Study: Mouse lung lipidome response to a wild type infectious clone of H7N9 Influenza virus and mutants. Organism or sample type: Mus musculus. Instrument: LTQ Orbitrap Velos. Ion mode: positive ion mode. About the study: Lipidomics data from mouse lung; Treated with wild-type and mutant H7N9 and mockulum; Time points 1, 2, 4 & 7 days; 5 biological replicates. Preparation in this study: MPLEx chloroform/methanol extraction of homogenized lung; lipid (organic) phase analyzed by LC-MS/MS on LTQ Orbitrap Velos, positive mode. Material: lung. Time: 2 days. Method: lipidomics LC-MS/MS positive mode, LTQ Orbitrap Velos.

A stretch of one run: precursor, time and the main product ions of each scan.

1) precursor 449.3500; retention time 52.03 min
433.203 18
431.381 43
404.321 7
403.389 6
391.393 6
386.273 5
309.260 38
308.224 35
307.218 9
291.132 100
290.193 90
289.254 37
143.135 11
142.101 60
141.033 72
99.122 23
86.065 13
85.091 25

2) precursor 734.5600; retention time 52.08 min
186.011 11
185.002 26
183.989 100

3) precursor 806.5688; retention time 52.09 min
747.515 49
746.525 100
745.717 13
623.532 6
622.531 15
183.975 75

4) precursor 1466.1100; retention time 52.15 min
1406.877 6
917.676 5
916.674 5
748.570 11
747.572 16
746.712 9
734.573 56
733.582 100
732.576 58

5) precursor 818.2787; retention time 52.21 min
800.641 6
755.224 31
741.246 51
740.609 14
677.609 18
676.611 21
649.576 6
633.677 14
519.156 19
503.849 6
503.131 100
445.121 26
429.125 51
371.120 26
355.078 24
341.034 11
281.047 40
184.054 9

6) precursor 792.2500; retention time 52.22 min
757.251 9
743.043 32
651.563 67
650.551 100
649.567 10
505.120 19
504.174 5
503.205 8
447.091 4
431.201 7
429.157 6
357.067 4
281.062 4
183.989 10

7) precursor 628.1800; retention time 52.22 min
357.068 4
239.076 41
238.080 29
237.080 100

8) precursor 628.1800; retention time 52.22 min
610.973 12
579.137 6
342.343 6
341.299 23
313.062 15
312.062 8
311.067 17
239.016 56
238.010 37
237.022 100

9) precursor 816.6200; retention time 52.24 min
798.656 8
758.653 23
675.594 100
631.649 29
184.023 14

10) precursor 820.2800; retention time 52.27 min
761.616 64
757.234 63
743.253 85
742.646 35
521.153 26
505.186 100
504.232 43
503.264 38
447.229 21
445.029 16
431.182 40
430.201 20
429.146 32
371.066 24
355.177 34
283.034 34
282.144 15
281.062 32

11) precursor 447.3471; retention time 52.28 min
431.151 5
307.153 33
289.076 100
149.066 6
141.056 69
99.100 14

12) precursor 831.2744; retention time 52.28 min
771.499 6
648.505 21
647.501 46
625.516 5
185.078 5
184.073 100
146.982 40
125.001 5

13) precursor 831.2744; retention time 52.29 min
772.512 45
771.521 100
770.587 5
648.576 7
647.578 15
183.985 5

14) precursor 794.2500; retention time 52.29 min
361.026 5
357.069 7
356.070 4
301.059 5
287.007 4
285.009 6
239.076 6
238.080 5
237.079 11
185.077 10
184.073 100
149.046 5

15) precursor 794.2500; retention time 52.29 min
759.186 43
745.176 100
744.256 14
507.096 35
506.118 26
505.089 31
504.112 10
449.085 8
448.124 7
447.126 13
433.082 10
432.087 11
431.078 20
373.156 12
357.044 9
282.991 8
281.065 8
183.981 8

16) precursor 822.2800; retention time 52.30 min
804.740 66
787.488 26
762.759 58
759.207 100
745.313 96
522.278 32
507.173 66
506.150 44
505.335 41
447.266 30
432.106 31
431.085 66
358.971 30
356.183 36
343.014 24
302.037 29
284.095 30
281.121 31

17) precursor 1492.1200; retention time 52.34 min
1433.170 13
943.621 4
942.769 5
916.605 5
774.641 9
773.664 16
772.716 10
760.594 61
759.616 100
758.640 61
748.629 10
747.613 14
746.637 8
734.591 59
733.569 96
732.595 56

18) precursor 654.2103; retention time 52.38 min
638.349 22
637.686 49
636.478 87
635.602 65
609.566 61
608.541 30
595.426 15
594.485 24
577.271 21
573.620 14
534.401 17
395.413 15
388.278 17
355.232 17
341.386 29
313.356 17
237.133 27
184.067 100

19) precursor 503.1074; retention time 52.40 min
415.037 22
359.029 15
344.977 46
341.019 10
326.967 12
299.062 80
281.052 62
239.095 10
221.085 20
167.056 23
149.045 100
147.066 8

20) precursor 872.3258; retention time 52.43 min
854.704 96
854.003 37
813.661 58
812.611 100
811.515 50
792.998 15
741.287 19
687.782 85
687.076 30
616.400 29
615.318 22
588.209 14
530.559 14
503.339 21
502.481 26
478.393 21
297.055 17
184.069 63

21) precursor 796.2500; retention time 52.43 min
613.480 11
198.089 5
184.074 100
162.956 5
125.000 7

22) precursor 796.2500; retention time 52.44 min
761.148 17
753.438 5
747.079 37
737.495 100
736.556 15
655.566 4
613.586 6
509.193 7
508.157 6
507.113 12
506.191 4
505.124 5
449.182 5
433.070 6
361.165 5
183.974 14

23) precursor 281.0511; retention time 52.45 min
265.065 14
263.167 100
253.037 11
249.081 6
239.161 12
221.116 9
207.192 8
197.136 5
123.031 7

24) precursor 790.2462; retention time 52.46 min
649.520 24
605.552 5
429.087 12
415.037 8
371.099 5
359.029 49
355.070 100
344.975 4
341.018 28
299.062 29
285.010 32
281.051 39
237.079 73
225.043 9
223.064 14
221.085 6
184.073 53
149.045 20

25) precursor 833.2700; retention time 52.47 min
815.683 7
814.758 8
774.542 19
773.697 51
772.995 23
763.684 5
692.652 5
649.707 5
648.656 15
627.694 13
611.635 5
503.284 9
356.202 17
355.113 25
207.166 5
184.855 5
184.029 100

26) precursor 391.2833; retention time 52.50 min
373.254 7
279.097 100
261.023 22
166.948 18
148.953 84
113.113 29
71.082 12

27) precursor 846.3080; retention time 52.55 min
828.682 34
827.777 4
810.634 6
787.531 100
786.641 13
785.538 4
663.496 12
661.578 28
639.144 4
637.217 9
605.572 6
564.388 10
562.303 11
476.365 4
184.069 29

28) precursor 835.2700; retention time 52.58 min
816.707 6
776.569 10
775.647 9
758.324 5
747.542 7
736.943 6
650.659 21
649.603 20
628.529 9
627.461 5
551.855 4
208.064 5
207.033 4
185.041 5
183.978 100

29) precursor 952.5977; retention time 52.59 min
936.473 21
935.630 37
934.745 100
929.796 27
916.798 29
908.559 25
906.630 22
893.611 45
875.029 21
814.400 27
811.793 19
682.804 15
669.830 26
625.094 17
622.550 20
527.365 15
353.061 29
327.179 15

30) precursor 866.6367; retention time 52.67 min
849.589 13
848.614 38
808.678 46
807.485 24
806.657 6
804.457 7
792.866 5
784.767 6
781.677 51
779.631 7
725.720 5
683.604 6
681.747 100
673.845 4
664.151 4
578.531 4
546.530 6
184.064 5

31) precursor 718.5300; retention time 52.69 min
578.235 5
577.516 100
576.594 14
575.589 10
549.532 5
184.023 8

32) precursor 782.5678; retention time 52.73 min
723.551 10
722.568 22
184.078 100

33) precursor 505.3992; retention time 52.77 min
490.088 12
489.272 41
488.470 55
487.473 80
460.154 81
447.447 15
446.430 11
445.363 12
418.150 23
417.067 22
415.132 21
399.808 10
343.094 20
319.378 10
283.077 100
282.163 52
281.214 50
193.200 10

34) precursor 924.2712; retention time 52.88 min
915.820 7
895.792 4
889.277 100
888.427 14
651.248 7
519.082 12
504.613 5
445.224 19
429.101 42
371.231 27
355.178 30
340.953 17
299.918 4
281.194 13

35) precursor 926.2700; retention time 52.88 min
908.798 6
891.161 100
889.844 12
505.195 4
445.258 8
431.158 10
430.004 15
371.201 5
357.153 10
356.180 8
355.207 7

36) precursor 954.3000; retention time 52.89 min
891.136 73
889.854 11
653.229 13
447.137 14
446.247 20
445.289 18
431.140 100
430.092 50
429.173 76
373.067 41
372.172 16
371.066 23
356.998 33
356.206 21
355.101 53
343.107 24
340.972 15
281.039 27

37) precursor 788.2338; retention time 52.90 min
745.474 5
647.501 72
625.520 17
603.532 5
339.290 8
186.078 5
185.077 9
184.073 100
164.008 37
120.966 23

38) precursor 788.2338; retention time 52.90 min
770.629 5
745.514 100
665.544 7
647.529 90
603.547 21
445.059 9
429.033 7
371.066 18
355.035 15
184.044 14

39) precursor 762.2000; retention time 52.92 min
621.486 6
357.068 7
356.070 5
355.071 10
223.064 4
186.078 23
185.077 30
184.073 100

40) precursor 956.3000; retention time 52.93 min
938.854 16
893.014 100
507.149 30
505.331 22
447.185 47
433.101 30
432.159 61
431.178 100
430.084 47
429.082 21
374.113 29
373.267 16
358.062 19
357.134 40
356.102 34
355.060 29
343.040 37
341.086 20

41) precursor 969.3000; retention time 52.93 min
951.135 84
933.734 37
930.476 54
828.875 46
797.736 18
781.620 40
746.553 39
728.558 39
727.260 17
713.434 100
686.489 53
653.302 14
361.254 18
347.652 27

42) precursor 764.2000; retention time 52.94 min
721.472 4
720.506 5
623.528 100
622.531 7
449.086 6
448.128 5
447.087 10
431.049 5
375.038 8
374.053 8
373.053 19
372.060 7
371.086 6
359.029 4
358.019 5
357.056 14
356.039 5
355.037 5

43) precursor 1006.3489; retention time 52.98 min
988.763 100
946.525 19
834.800 23
818.525 20
808.712 11
783.841 33
774.672 9
754.604 8
723.779 7
710.179 10
701.936 14
686.932 15
664.455 14
646.438 20
526.624 6
415.132 9
392.398 12
341.139 12

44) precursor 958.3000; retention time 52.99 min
925.031 21
898.543 19
895.305 60
894.294 18
449.131 21
448.142 22
445.258 16
433.137 100
432.099 51
431.067 53
429.213 20
374.061 20
373.109 33
359.086 52
358.055 45
357.111 57
356.173 16
295.034 16

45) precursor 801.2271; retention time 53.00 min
784.902 12
783.729 60
782.673 60
758.631 14
757.725 24
756.792 10
743.626 26
742.550 67
741.577 42
740.688 11
660.706 35
659.656 58
630.627 10
629.608 16
618.561 8
616.724 11
615.632 8
184.070 100

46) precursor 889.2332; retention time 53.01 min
871.614 74
870.644 62
831.570 30
830.533 49
829.706 42
828.843 21
807.702 45
806.477 31
804.681 100
802.655 19
704.722 46
703.631 41
629.705 19
628.567 29
504.272 16
429.151 48
355.086 33
340.826 16

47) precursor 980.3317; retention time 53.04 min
963.104 33
962.333 89
948.686 50
938.158 29
935.319 22
831.684 33
804.557 26
800.558 48
777.791 22
742.033 42
672.214 22
578.064 27
526.405 27
503.277 33
489.048 27
429.102 61
300.207 22
281.128 100

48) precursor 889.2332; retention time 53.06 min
875.030 15
873.504 28
872.773 15
845.807 10
840.399 10
835.524 100
832.604 11
831.692 13
806.625 25
780.661 22
755.861 12
754.806 13
708.637 10
707.714 18
706.694 18
705.814 9
651.360 10
428.943 21

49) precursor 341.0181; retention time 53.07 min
341.019 100
324.988 62

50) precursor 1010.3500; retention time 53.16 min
993.784 16
992.585 28
975.872 38
968.863 26
948.885 16
860.701 21
804.593 31
785.246 22
780.716 100
763.755 29
683.437 53
604.261 20
595.411 22
521.380 36
501.181 19
431.125 16
430.338 24
355.102 17

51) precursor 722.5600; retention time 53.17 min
186.078 10
185.077 26
184.074 100
146.982 5

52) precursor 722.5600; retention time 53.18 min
704.434 4
598.499 30
364.218 7
362.276 14
185.943 13
184.952 32
183.965 100

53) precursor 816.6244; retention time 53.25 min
798.531 17
758.617 13
757.535 6
675.573 100
631.600 76
630.686 6
629.598 5
579.074 6
184.973 4
183.973 24

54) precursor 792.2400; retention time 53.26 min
651.595 65
650.593 36
612.741 4
606.637 7
551.358 9
550.312 5
185.002 18
184.015 100

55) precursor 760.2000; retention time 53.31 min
429.160 5
371.102 39
355.073 25
185.003 20
184.041 100

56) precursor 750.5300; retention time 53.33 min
732.555 39
609.547 7
387.245 30
386.264 40
385.274 20
366.241 52
365.242 100
364.252 76

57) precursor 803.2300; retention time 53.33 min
786.935 16
785.707 34
784.608 52
759.532 34
745.672 30
744.577 61
743.619 75
662.591 17
661.851 20
638.261 26
620.512 17
618.599 18
563.893 34
504.459 18
383.151 15
382.272 14
220.843 18
183.978 100

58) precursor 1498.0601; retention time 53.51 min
1498.066 37
1418.710 41
1368.258 31
1357.498 31
1091.027 37
874.033 67
808.611 100
793.705 33
792.683 80
790.699 43
767.073 38
728.541 59
722.712 30
720.571 34
700.549 30
692.731 48
690.582 46
545.505 55

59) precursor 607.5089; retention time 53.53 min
590.536 8
589.542 13
551.373 100
495.361 11
309.277 4
279.263 64

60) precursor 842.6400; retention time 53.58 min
825.463 5
824.574 21
784.632 8
783.519 68
782.763 4
701.591 37
659.608 11
657.607 100
656.723 13
655.595 10
636.657 4
305.993 5
184.044 9

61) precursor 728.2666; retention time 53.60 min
669.459 68
668.550 13
630.516 70
629.536 100
608.520 4
607.546 8
547.505 5
545.433 10
488.214 12
487.217 40
445.050 6
371.014 7

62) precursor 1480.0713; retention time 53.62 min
1462.900 29
1422.054 47
1173.979 35
1016.953 27
863.537 26
790.640 67
775.639 41
760.789 100
759.681 46
749.739 34
747.888 39
735.644 55
734.680 40
733.708 60
723.718 29
722.589 82
721.620 77
720.703 49

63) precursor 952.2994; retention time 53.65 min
889.307 37
888.634 7
651.194 10
577.226 5
519.090 6
503.173 18
445.201 14
429.113 100
371.110 32
355.065 64
341.077 24
281.056 18
267.063 9

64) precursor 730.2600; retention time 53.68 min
671.465 6
670.503 18
631.572 8
420.356 4
266.288 100
184.036 26

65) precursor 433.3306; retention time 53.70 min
416.208 5
415.259 18
345.011 9
342.991 4
322.849 29
320.889 38
307.157 21
293.092 27
289.062 93
275.045 100
210.880 5
148.986 17
141.065 58
127.072 49
85.083 26

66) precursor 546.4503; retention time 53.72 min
529.759 100
528.412 32
501.343 7
483.329 7
447.364 55
264.291 4

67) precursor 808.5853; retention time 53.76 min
749.513 11
748.529 18
183.977 100

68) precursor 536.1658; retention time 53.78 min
415.038 47
359.030 15
344.977 23
341.019 11
326.966 6
299.063 100
281.052 76
239.095 6
223.064 10
221.085 12
167.056 13
149.045 56
147.066 4

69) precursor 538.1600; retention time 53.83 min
417.036 23
361.027 17
346.975 46
345.978 14
344.977 18
328.964 13
301.060 90
300.063 36
299.063 78
283.049 68
282.052 27
281.052 60
225.045 11
221.085 14
167.056 22
151.042 29
150.044 14
149.045 100

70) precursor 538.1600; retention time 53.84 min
521.803 4
521.113 100
520.337 12
505.161 46
283.045 14
282.064 7
281.085 12

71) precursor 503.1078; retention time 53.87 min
415.037 37
359.029 20
344.977 46
341.018 11
326.966 14
299.062 73
281.052 62
239.095 9
221.085 20
167.055 21
149.045 100
147.065 8

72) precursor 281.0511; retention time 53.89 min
278.212 4
267.114 8
265.065 9
264.248 10
263.262 100
253.039 5
246.176 9
245.131 20
239.242 14
225.258 7
224.207 4
223.111 6
210.179 5
207.044 8
179.185 4
169.126 5
127.083 5
97.114 5

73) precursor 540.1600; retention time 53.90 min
419.034 64
418.035 17
417.036 23
348.972 17
346.974 18
303.057 42
302.059 35
301.059 100
300.062 27
299.062 27
285.046 28
284.049 24
283.049 73
282.052 18
281.051 20
151.042 42
150.044 15
149.045 64

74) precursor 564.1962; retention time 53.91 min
547.344 77
546.552 100
545.548 28
519.074 49
508.263 8
504.400 8
503.375 11
501.200 8
487.155 17
476.053 70
475.007 17
445.123 69
423.072 13
402.062 11
346.319 8
342.077 13
341.074 16
251.199 10
